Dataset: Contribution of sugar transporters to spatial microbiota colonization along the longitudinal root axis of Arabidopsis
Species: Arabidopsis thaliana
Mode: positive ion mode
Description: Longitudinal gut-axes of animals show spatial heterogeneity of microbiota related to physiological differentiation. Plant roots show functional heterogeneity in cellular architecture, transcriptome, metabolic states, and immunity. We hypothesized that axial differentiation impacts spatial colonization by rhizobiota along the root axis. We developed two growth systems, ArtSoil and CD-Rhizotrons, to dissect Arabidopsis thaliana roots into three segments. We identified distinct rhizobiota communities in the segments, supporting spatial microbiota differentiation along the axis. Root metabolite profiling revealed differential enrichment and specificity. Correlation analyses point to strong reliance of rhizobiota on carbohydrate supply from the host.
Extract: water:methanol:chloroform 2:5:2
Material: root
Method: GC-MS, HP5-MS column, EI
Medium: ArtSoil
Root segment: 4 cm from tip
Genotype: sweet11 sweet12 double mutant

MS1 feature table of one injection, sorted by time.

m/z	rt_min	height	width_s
258.1	15.64	2.9e3	2
86.0	15.64	2.8e3	2
189.0	15.64	2.4e3	2
169.0	15.64	2.2e3	2
196.1	15.64	1.7e3	2
168.1	15.64	1.5e3	2
181.1	15.64	1.3e3	2
90.0	15.64	1.2e3	3
175.0	15.64	1.2e3	2
151.0	15.64	1.1e3	4
210.1	15.64	1.0e3	2
361.1	15.64	6.5e3	2
241.1	15.64	4.0e3	2
327.2	15.64	3.0e3	2
91.0	15.64	2.9e3	2
311.2	15.64	2.4e3	2
113.1	15.64	2.0e3	3
231.1	15.64	1.9e3	1
259.1	15.64	1.6e3	2
141.0	15.64	1.6e3	4
167.1	15.64	1.5e3	2
219.1	15.64	2.0e3	2
334.0	15.69	1.3e3	3
306.1	15.70	1.2e3	2
282.1	15.70	5.0e3	2
292.1	15.70	2.8e3	2
238.1	15.70	2.3e3	2
319.1	15.70	2.9e3	3
169.0	15.70	1.5e3	2
305.1	15.71	3.4e3	3
333.1	15.71	3.3e3	2
307.1	15.71	1.2e3	3
293.1	15.71	1.1e3	2
201.1	15.73	2.0e3	2
204.1	15.74	2.9e3	3
234.0	15.74	1.9e3	2
206.0	15.74	1.4e3	4
130.1	15.74	1.5e3	2
264.0	15.74	1.2e3	2
170.9	15.82	1.1e3	3
289.1	15.87	1.0e3	2
156.0	15.88	3.2e3	2
155.0	15.88	1.8e3	2
354.1	15.88	2.6e3	2
355.0	15.89	1.1e3	2
333.1	15.92	1.8e3	3
100.0	15.94	8.3e3	3
374.1	15.94	3.7e3	2
101.0	15.94	3.7e3	3
190.0	15.94	3.2e3	2
116.0	15.94	2.8e3	3
188.0	15.94	2.0e3	3
172.0	15.94	1.7e3	2
187.0	15.94	1.4e3	2
174.0	15.94	1.6e3	2
359.1	15.94	4.5e3	2
173.0	15.94	2.9e3	3
101.9	15.94	1.6e3	7
201.0	15.94	1.2e3	3
99.0	15.95	1.6e3	4
175.0	15.95	1.1e3	3
439.1	15.96	1.1e3	10
66.9	15.97	1.6e3	28
184.0	15.99	1.4e3	3
130.0	16.00	4.2e3	3
170.0	16.00	1.3e3	2
227.0	16.00	4.1e3	2
186.0	16.00	3.5e3	2
257.1	16.00	3.4e3	3
233.1	16.00	3.0e3	2
158.0	16.00	2.8e3	2
232.1	16.00	2.3e3	2
156.0	16.00	1.9e3	2
215.0	16.00	1.6e3	8
89.0	16.00	1.5e3	11
200.0	16.00	1.0e3	3
260.1	16.00	4.9e3	2
171.0	16.00	2.9e3	7
213.0	16.00	2.3e3	2
128.0	16.00	1.9e3	3
228.0	16.00	1.2e3	2
143.9	16.00	1.2e3	3
241.0	16.00	1.1e3	2
216.1	16.00	1.1e3	3
202.0	16.01	3.0e3	2
84.0	16.01	1.8e3	4
185.0	16.01	1.4e3	3
85.0	16.01	1.3e3	3
83.0	16.01	1.1e3	11
187.0	16.02	3.4e3	2
155.0	16.02	1.3e3	4
437.2	16.02	3.9e3	10
142.0	16.03	1.3e3	1
308.1	16.05	4.2e3	3
309.1	16.05	1.6e3	4
248.0	16.07	1.8e3	4
322.1	16.07	8.0e3	5
262.0	16.07	3.1e3	5
277.1	16.07	2.7e3	5
104.0	16.08	1.9e3	5
